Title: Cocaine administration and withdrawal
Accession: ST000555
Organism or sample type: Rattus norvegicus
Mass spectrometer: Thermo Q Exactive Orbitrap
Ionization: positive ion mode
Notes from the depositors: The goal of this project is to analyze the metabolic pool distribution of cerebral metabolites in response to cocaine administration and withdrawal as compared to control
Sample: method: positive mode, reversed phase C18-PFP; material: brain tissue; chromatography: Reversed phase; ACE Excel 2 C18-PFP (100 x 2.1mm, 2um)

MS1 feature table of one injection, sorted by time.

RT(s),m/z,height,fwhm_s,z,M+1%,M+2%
30,146.2,9.4e5,3,-,-,-
31,154.8,1.6e5,3,-,-,-
32,136.9,5.5e5,4,-,-,-
32,119.1,1.9e5,4,-,-,-
33,138.2,2.1e5,4,-,-,-
33,166.2,1.9e5,4,-,-,-
33,123.0,8.2e6,3,1,13,14
33,150.9,4.1e6,4,1,16,16
33,218.8,1.3e6,3,-,-,-
33,105.1,1.3e6,3,1,13,-
33,166.8,6.3e5,3,-,-,-
33,103.3,6.3e5,3,-,-,-
33,139.0,5.0e5,4,1,4,-
33,219.9,4.3e5,3,-,-,-
33,220.9,4.0e5,3,1,21,-
33,133.0,3.9e5,4,-,-,-
33,164.9,3.7e5,4,-,-,-
33,178.9,2.2e5,4,-,-,-
33,89.2,2.1e5,4,-,-,-
33,234.7,1.6e5,3,1,27,-
33,121.1,1.6e5,3,-,-,-
34,162.9,1.7e5,4,-,-,-
34,147.2,3.6e6,2,1,8,4
36,185.1,2.1e5,3,-,-,-
36,358.9,1.5e5,2,-,-,-
36,494.7,1.4e5,2,-,-,-
37,168.9,7.3e5,2,-,-,-
37,191.0,5.2e5,3,-,-,-
37,107.1,4.8e5,3,-,-,-
37,207.0,3.4e5,3,-,-,-
37,274.9,2.3e5,2,-,-,-
37,342.8,2.2e5,2,-,-,-
37,510.7,1.6e5,2,-,-,-
37,426.7,1.4e5,2,-,-,-
37,646.6,1.3e5,2,1,31,-
37,194.1,3.4e5,3,-,-,-
38,213.1,3.6e5,1,-,-,-
38,197.2,1.7e5,2,-,-,-
38,296.9,1.5e5,1,-,-,-
38,175.2,7.4e6,1,1,8,-
38,156.1,1.8e6,2,1,8,-
38,252.9,5.1e5,2,1,25,-
38,222.2,2.9e5,2,-,-,-
38,329.8,2.3e5,2,-,-,-
38,266.2,1.9e5,2,-,-,-
38,164.0,1.8e5,1,1,13,-
38,128.1,1.8e5,1,-,-,-
38,104.2,1.6e7,1,1,6,7
38,224.2,1.9e5,1,1,20,-
38,142.1,1.6e5,2,-,-,-
39,133.2,3.7e5,1,-,-,-
39,134.2,2.6e5,2,-,-,-
39,215.0,2.1e5,2,-,-,-
39,398.9,1.8e5,1,-,-,-
39,126.2,1.3e5,2,-,-,-
39,90.1,1.7e7,2,1,4,1
39,184.1,4.0e6,2,1,6,-
39,216.1,5.3e5,2,1,10,-
39,179.0,1.6e5,2,-,-,-
39,277.1,4.4e5,1,-,-,-
39,270.0,2.2e5,2,-,-,-
40,162.2,5.4e6,2,1,10,-
40,258.1,5.1e6,2,1,9,2
40,120.2,2.7e6,2,-,-,-
40,132.2,2.5e5,2,-,-,-
40,307.0,1.9e5,2,-,-,-
40,294.8,1.9e5,2,1,15,-
40,299.9,1.3e5,3,-,-,-
40,148.1,1.5e7,2,1,6,2
40,198.1,7.9e5,3,1,9,-
40,334.7,6.6e5,3,1,11,-
40,327.1,2.1e5,2,-,-,-
41,327.8,4.2e5,2,1,13,-
41,207.9,2.8e5,2,-,-,-
41,333.6,2.7e5,2,-,-,-
41,252.1,2.4e5,3,-,-,-
41,169.2,4.9e5,2,-,-,-
41,121.2,4.6e5,2,1,8,-
41,349.9,1.5e5,2,1,25,-
41,248.1,1.4e5,2,1,16,10
41,166.1,1.7e6,2,1,8,8
41,170.1,4.8e5,3,1,17,7
41,118.2,3.2e5,2,-,-,-
41,205.2,2.4e5,3,-,-,-
41,367.8,1.4e5,2,1,26,-
41,188.0,1.3e5,3,-,-,-
42,286.0,9.7e5,2,1,11,-
42,278.9,8.1e5,2,1,9,4
42,285.1,2.5e5,2,-,-,-
42,465.7,1.5e5,2,1,18,-
43,146.2,7.7e5,2,-,-,-
43,99.1,4.0e5,3,-,-,-
43,153.1,2.4e5,2,-,-,-
43,127.2,2.1e5,2,1,11,29
43,282.1,1.8e5,2,-,-,-
43,191.0,9.9e5,2,1,5,2
43,440.8,8.8e5,3,1,13,5
43,173.1,3.7e5,3,-,-,-
43,310.1,3.4e5,2,1,14,3
43,325.0,2.1e5,2,1,20,-
43,684.2,1.4e5,2,-,-,-
43,93.1,1.1e7,8,1,3,1
43,111.0,1.2e6,8,1,6,-
43,185.0,1.1e6,3,-,-,-
43,110.3,9.9e5,12,-,-,-
43,104.2,9.9e5,2,1,7,-
43,782.7,6.6e5,2,1,22,9
43,684.8,6.0e5,2,1,25,15
43,360.0,2.8e5,4,-,-,-
43,514.8,2.7e5,3,1,17,6
43,342.9,1.4e5,4,-,-,-
43,782.0,1.3e5,2,-,-,-
44,203.2,5.3e5,2,1,12,-
44,124.9,4.7e5,14,-,-,-
44,162.2,3.8e5,3,-,-,-
44,458.0,2.5e5,2,1,20,-
44,222.1,2.2e5,5,-,-,-
45,116.1,2.7e7,2,1,6,-
45,230.9,5.9e5,2,1,13,-
45,207.9,3.0e5,3,1,13,-
45,207.2,1.3e5,3,-,-,-
46,190.1,1.3e5,2,-,-,-
47,272.0,5.9e5,2,1,10,3
47,508.9,5.3e5,2,1,26,6
47,352.9,3.0e5,2,1,10,-
47,525.6,1.8e5,2,1,19,-
47,606.8,1.7e5,2,1,29,8
47,426.9,1.4e5,2,-,-,-
47,198.1,1.7e5,3,-,-,-
48,758.7,3.3e5,3,1,27,13
48,175.1,1.5e6,3,-,-,-
48,602.9,2.8e5,5,1,24,7
49,504.8,3.7e5,3,1,18,5
49,486.8,2.7e5,3,1,27,7
49,203.2,1.3e5,3,-,-,-
49,522.0,6.3e5,3,1,19,5
49,486.7,2.9e5,3,1,25,6
50,176.2,2.7e5,3,-,-,-
51,255.1,2.5e6,2,1,13,2
52,150.1,9.0e5,2,1,12,12
53,102.2,2.2e5,11,-,-,-
53,666.9,7.4e5,2,1,28,7
53,683.9,5.2e5,3,1,31,11
53,666.2,1.9e5,2,-,-,-
54,278.1,7.3e5,2,1,15,5
54,160.2,3.5e5,2,1,16,-
55,136.1,3.3e5,2,1,12,-
55,368.8,1.9e5,2,-,-,-
55,433.9,1.5e5,3,1,18,8
55,416.9,1.5e5,3,1,14,6
56,174.1,3.9e5,2,-,-,-
57,534.0,1.4e5,2,1,23,-
57,784.0,1.0e6,2,1,36,8
57,209.8,3.9e5,3,1,10,-
57,118.1,3.3e7,2,1,5,1
57,234.8,1.5e6,2,1,10,1
58,146.2,9.3e5,2,1,10,-
58,244.0,4.1e5,2,1,12,5
58,234.2,3.0e5,2,-,-,-
58,360.6,1.8e5,2,-,-,-
61,130.1,9.0e5,2,1,9,-
61,217.1,1.9e5,2,1,14,-
61,113.1,3.0e5,2,-,-,-
61,189.1,2.8e5,2,1,15,-
61,104.2,2.2e5,3,-,-,-
62,324.0,1.3e5,2,1,15,-
63,828.9,1.1e6,5,1,31,10
63,846.0,5.8e5,4,1,36,12
63,828.2,2.5e5,3,-,-,-
63,256.1,1.6e5,2,1,21,10
64,170.1,8.2e6,2,1,8,1
64,998.0,3.1e5,2,1,32,-
65,130.2,4.1e5,2,-,-,-
65,169.1,1.3e6,4,-,-,-
65,336.9,4.8e5,3,1,16,26
65,672.7,3.7e5,2,-,-,-
65,185.1,1.9e5,3,-,-,-
65,504.4,3.8e5,2,-,-,-
65,671.9,1.6e5,3,-,-,-
66,124.1,9.8e5,2,-,-,-
66,153.1,2.1e7,2,1,6,4
66,304.8,2.0e5,2,1,15,-
66,488.6,1.9e5,2,1,13,-
67,150.1,6.8e6,2,1,7,-
67,198.1,3.8e5,2,1,16,-
67,102.2,2.4e5,27,-,-,-
67,300.7,1.6e5,2,-,-,-
67,297.7,1.5e5,1,1,12,-
68,280.1,4.6e6,2,1,11,5
68,149.0,1.1e6,3,-,-,-
68,990.9,5.0e5,3,1,45,-
68,137.1,1.2e6,2,1,7,-
68,166.0,5.5e5,5,1,11,-
68,123.1,3.4e5,2,-,-,-
68,230.2,2.6e5,2,1,13,3
69,114.2,6.6e5,2,1,12,-
70,139.0,1.9e5,4,-,-,-
74,739.2,5.7e5,2,-,-,-
74,658.1,3.2e5,2,-,-,-
74,316.2,2.8e5,2,-,-,-
